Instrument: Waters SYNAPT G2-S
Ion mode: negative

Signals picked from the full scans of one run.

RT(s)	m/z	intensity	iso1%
631	583.359	1.6e3	-
631	870.519	1.6e3	-
631	798.435	1.6e3	-
631	822.517	1.5e3	-
631	782.517	1.5e3	-
631	898.506	1.5e3	-
631	303.232	1.5e3	-
631	895.516	1.5e3	-
631	945.492	1.4e3	91
631	502.291	1.4e3	-
631	860.491	1.4e3	-
631	419.256	1.3e3	-
631	634.370	1.3e3	-
631	926.493	1.2e3	-
631	888.487	1.2e3	-
631	981.440	1.2e3	-
631	498.261	1.0e3	-
631	719.538	9.3e2	-
632	562.223	4.5e3	34
632	933.440	3.7e3	-
632	957.441	3.5e3	67
632	876.479	3.1e3	-
632	582.348	2.6e3	-
632	892.494	1.4e3	-
632	345.243	1.3e3	-
632	935.510	1.3e3	-
632	919.437	1.2e3	-
633	573.414	8.5e3	-
633	627.386	7.0e3	-
633	681.269	1.7e3	-
633	457.252	1.1e3	-
634	349.241	5.3e3	22
634	331.231	1.1e3	-
634	800.511	1.1e3	-
634	325.184	9.3e2	-
635	367.246	7.2e3	-
636	297.243	5.8e3	-
636	723.508	3.6e3	-
636	891.489	2.0e3	-
636	303.200	1.0e3	-
637	442.190	7.1e3	19
637	879.590	1.0e3	-
639	701.495	1.1e3	-
639	609.377	1.0e3	-
640	554.346	3.4e3	-
640	494.326	2.8e3	-
640	552.366	2.1e3	-
640	651.260	1.2e3	-
640	833.607	9.9e2	-
641	255.233	9.2e3	-
641	527.298	2.8e3	-
641	492.345	2.7e3	-
641	891.466	2.1e3	-
641	953.533	1.8e3	57
641	583.354	1.0e3	-
641	703.511	9.6e2	-
642	507.313	3.1e3	32
642	749.573	1.1e3	-
642	899.518	1.1e3	-
642	837.527	1.0e3	-
643	581.345	7.6e3	-
643	719.508	6.1e3	57
643	325.274	2.8e3	-
643	723.494	2.1e3	-
643	983.478	1.3e3	-
644	342.264	9.2e3	-
644	523.303	7.4e3	-
644	847.487	1.5e3	-
644	824.453	1.4e3	-
644	824.514	1.4e3	-
645	365.232	4.6e3	24
645	471.267	2.4e3	41
645	876.483	2.2e3	-
645	677.274	1.3e3	-
645	845.472	1.3e3	-
645	919.440	1.1e3	-
646	505.335	4.4e3	38
646	899.527	1.5e3	-
646	917.521	1.2e3	-
646	814.435	9.2e2	61
647	577.350	7.7e3	36
647	822.436	5.3e3	-
647	869.523	2.5e3	39
647	821.416	1.3e3	-
647	828.483	1.3e3	-
647	849.516	1.3e3	-
647	888.483	1.2e3	-
647	820.421	1.2e3	-
647	903.536	1.2e3	-
647	840.440	1.0e3	60
647	634.371	9.7e2	-
648	607.361	7.4e3	37
648	551.334	6.3e3	34
648	832.504	3.3e3	-
648	844.476	3.1e3	44
648	876.514	2.4e3	-
648	852.482	2.3e3	55
648	642.362	2.0e3	-
648	789.517	2.0e3	-
648	786.514	1.9e3	-
648	868.522	1.7e3	-
648	809.519	1.7e3	-
648	864.555	1.5e3	-
648	798.531	1.3e3	-
648	849.540	1.3e3	-
648	895.532	1.0e3	-
648	781.590	9.9e2	-
648	863.490	9.6e2	-
650	541.269	3.2e3	33
651	474.253	3.9e3	20
651	441.220	3.4e3	34
651	474.225	2.5e3	34
651	474.172	2.1e3	-
651	963.496	9.4e2	-
652	474.318	4.9e3	16
652	283.110	4.5e3	20
652	474.131	2.9e3	-
652	474.234	2.4e3	35
652	474.078	9.6e2	-
653	453.300	5.8e3	-
653	480.309	3.2e3	-
653	251.201	3.1e3	-
653	667.387	2.9e3	52
653	473.244	2.2e3	45
653	474.058	1.6e3	-
654	389.305	1.4e3	-
654	474.039	1.1e3	-
655	796.521	1.4e3	-
655	474.215	1.3e3	-
656	323.259	1.4e3	-
656	469.331	1.0e3	-
657	612.350	3.6e3	39
657	894.537	9.6e2	-
658	521.330	2.5e3	-
658	509.328	1.9e3	-
658	844.481	1.7e3	-
658	839.478	1.5e3	-
658	477.345	1.3e3	-
658	568.362	1.3e3	-
658	715.508	1.1e3	-
659	891.468	2.5e3	-
659	947.512	2.1e3	-
661	703.513	7.7e3	45
661	705.528	2.6e3	-
661	789.502	1.8e3	50
661	633.399	1.3e3	-
662	415.248	3.9e3	-
662	765.509	2.1e3	-
663	951.544	2.2e3	48
663	462.327	1.7e3	-
664	747.563	7.3e3	48
664	687.543	5.2e3	40
664	777.553	3.1e3	-
664	621.436	2.9e3	42
664	885.591	2.6e3	-
664	776.512	2.2e3	66
664	675.484	1.6e3	-
664	664.382	1.3e3	-
664	637.365	1.2e3	-
664	916.524	1.2e3	-
664	823.552	1.2e3	-
664	609.340	1.1e3	-
664	935.538	1.0e3	-
665	745.500	7.3e3	-
665	283.264	6.0e3	-
665	778.561	5.3e3	38
665	714.506	4.6e3	48
665	837.481	4.5e3	52
665	701.531	4.5e3	-
665	789.527	4.2e3	-
665	337.311	4.1e3	20
665	869.531	4.0e3	-
665	793.501	3.9e3	-
665	807.505	3.9e3	-
665	769.501	3.7e3	45
665	309.316	3.7e3	-
665	399.348	3.6e3	19
665	795.515	3.5e3	-
665	843.517	3.4e3	47
665	761.529	3.2e3	-
665	784.512	2.9e3	47
665	832.507	2.8e3	-
665	818.506	2.6e3	-
665	786.526	2.5e3	-
665	897.491	2.4e3	90
665	797.531	2.4e3	-
665	798.536	2.4e3	-
665	539.335	2.3e3	-
665	809.516	2.2e3	-
665	718.535	2.1e3	39
665	783.515	2.1e3	-
665	741.520	2.1e3	-
665	760.516	2.1e3	-
665	468.306	2.0e3	-
665	907.529	2.0e3	50
665	769.555	2.0e3	-
665	806.496	2.0e3	-
665	878.588	1.7e3	-
665	731.484	1.6e3	-
665	772.582	1.6e3	-
665	595.361	1.5e3	-
665	693.468	1.5e3	-
665	734.501	1.4e3	-
665	890.569	1.4e3	-
665	780.515	1.4e3	-
665	874.552	1.3e3	-
665	900.564	1.3e3	-
665	730.501	1.2e3	-
665	626.367	1.2e3	-
665	852.532	1.2e3	-
665	787.506	1.1e3	-
665	756.516	1.1e3	-
665	677.474	1.1e3	-
665	483.272	1.0e3	-
665	876.533	1.0e3	83
665	873.523	9.8e2	-
665	736.490	9.7e2	-
665	307.194	9.6e2	-
665	775.508	9.5e2	-
666	580.233	9.2e3	41
666	297.243	4.2e3	-
666	798.436	1.4e3	-
666	451.324	1.2e3	-
666	816.504	1.1e3	-
666	833.607	1.1e3	-
666	784.548	9.5e2	-
666	806.532	9.5e2	-
666	864.552	9.3e2	-
668	311.295	9.1e3	22
669	754.500	9.9e2	-
669	327.291	9.2e2	-
670	737.484	8.8e3	-
670	848.450	6.7e3	58
670	821.528	3.7e3	-
670	876.486	2.1e3	83
670	888.482	1.2e3	60
670	840.447	1.1e3	-
670	889.450	1.1e3	-
672	681.403	7.6e3	44
672	822.435	7.1e3	55
672	850.466	6.7e3	52
672	866.462	4.1e3	-
672	800.451	3.5e3	-
672	844.477	3.0e3	47
672	808.500	2.9e3	39
672	842.462	2.9e3	55
672	869.521	2.9e3	44
672	874.466	2.6e3	71
672	864.444	2.3e3	54
672	743.503	1.7e3	-
672	821.425	1.5e3	-
672	827.472	1.4e3	-
672	868.473	1.4e3	-
672	844.529	1.3e3	-
672	787.531	1.2e3	-
672	375.326	1.2e3	-
672	912.483	1.2e3	-
672	935.455	9.8e2	-
672	804.521	9.6e2	-
672	770.531	9.2e2	-
673	596.358	4.1e3	-
673	545.399	1.1e3	-
674	725.518	2.3e3	-
674	506.325	2.0e3	-
674	673.480	1.3e3	-
674	818.519	9.8e2	-
675	467.300	2.6e3	-
675	872.450	2.1e3	-
675	391.321	1.9e3	-
675	896.493	1.6e3	-
675	808.485	1.5e3	78
675	826.484	1.4e3	-
675	403.212	1.1e3	-
675	693.471	1.1e3	-
675	734.472	9.9e2	-
675	817.449	9.8e2	-
676	742.500	2.5e3	-
676	797.526	2.4e3	-
676	733.499	2.1e3	-
676	421.271	1.8e3	-
676	876.503	1.7e3	-
676	724.497	1.7e3	-
676	805.505	1.7e3	-
676	870.520	1.5e3	-
676	824.545	1.5e3	-
676	758.498	1.4e3	-
676	445.258	1.4e3	-
676	874.506	1.4e3	73
676	468.307	1.3e3	-
676	846.488	1.2e3	-
676	872.492	1.1e3	-
676	796.535	1.1e3	-
676	367.213	1.0e3	-
676	840.486	1.0e3	-
676	590.446	9.7e2	-
677	429.264	8.9e3	26
677	479.319	6.9e3	-
677	365.233	3.7e3	24
677	351.218	3.2e3	-
677	648.518	2.1e3	-
677	869.534	2.0e3	-
677	788.623	1.9e3	-
677	848.539	1.9e3	-
677	769.557	1.7e3	-
677	598.373	1.6e3	-
677	715.511	1.4e3	-
677	658.408	1.3e3	-
677	830.510	1.2e3	-
677	777.524	1.1e3	-
677	899.507	9.9e2	-
678	699.497	1.8e3	-
678	864.562	9.3e2	-
680	415.248	7.6e3	30
680	892.478	1.1e3	-
681	297.243	5.0e3	-
681	267.116	3.1e3	-
681	828.490	1.4e3	-
683	826.468	2.0e3	-
683	611.408	1.6e3	-
683	752.487	1.4e3	-
683	850.521	1.1e3	-
684	259.243	5.8e3	-
684	675.355	4.2e3	54
684	869.547	1.5e3	-
684	824.456	1.3e3	79
684	847.519	1.3e3	-
684	562.350	1.1e3	-
684	805.491	9.5e2	-
684	789.627	9.2e2	-
685	426.301	7.0e3	-
685	564.239	3.4e3	51
685	828.507	1.0e3	-
686	399.254	6.3e3	-
686	496.341	1.4e3	-
686	876.472	1.2e3	-
688	392.316	7.9e3	-
688	826.480	1.1e3	-
689	479.279	2.5e3	28
689	514.325	1.7e3	-
689	706.478	1.5e3	-
689	393.191	1.5e3	-
689	499.267	1.3e3	-
689	847.532	1.1e3	-
689	852.496	1.1e3	-
689	862.509	1.1e3	-
689	741.506	1.0e3	-
690	565.350	9.5e3	30
690	474.361	8.7e3	32
690	780.588	8.4e3	42
690	698.511	7.8e3	54
690	771.515	7.5e3	-
690	788.521	7.5e3	73
690	770.509	7.3e3	-
690	409.332	7.2e3	29
690	381.336	6.1e3	-
690	756.589	6.0e3	46
690	395.316	5.7e3	-
690	730.573	5.5e3	48
690	794.567	5.3e3	45
690	241.217	4.7e3	-
690	255.233	4.2e3	-
690	463.288	4.1e3	24
690	736.524	4.0e3	48
690	367.321	4.0e3	-
690	467.316	4.0e3	35
690	499.305	3.1e3	-
690	525.281	3.0e3	-
690	447.287	2.6e3	-
690	806.605	2.6e3	53
690	480.322	2.5e3	-
690	491.321	2.4e3	41
690	453.300	2.4e3	46
690	529.314	2.3e3	32
690	536.371	2.0e3	39
690	779.574	1.9e3	-
690	497.290	1.9e3	44
690	467.301	1.8e3	-
690	715.510	1.6e3	-
690	796.515	1.5e3	-
690	798.532	1.5e3	54
690	455.314	1.5e3	-
690	621.375	1.5e3	-
690	799.586	1.5e3	58
690	870.538	1.3e3	-
690	663.478	1.3e3	-
690	480.306	1.3e3	-
690	349.311	1.2e3	-
690	574.496	1.2e3	-
690	707.483	1.2e3	-
690	856.492	1.1e3	-
690	786.492	1.1e3	-
690	785.517	1.1e3	-
690	628.542	1.1e3	-
690	648.521	1.1e3	-
690	485.326	1.1e3	-
690	800.548	1.0e3	73
690	704.556	1.0e3	-
690	509.290	9.9e2	-
690	693.427	9.8e2	72
690	734.508	9.5e2	-
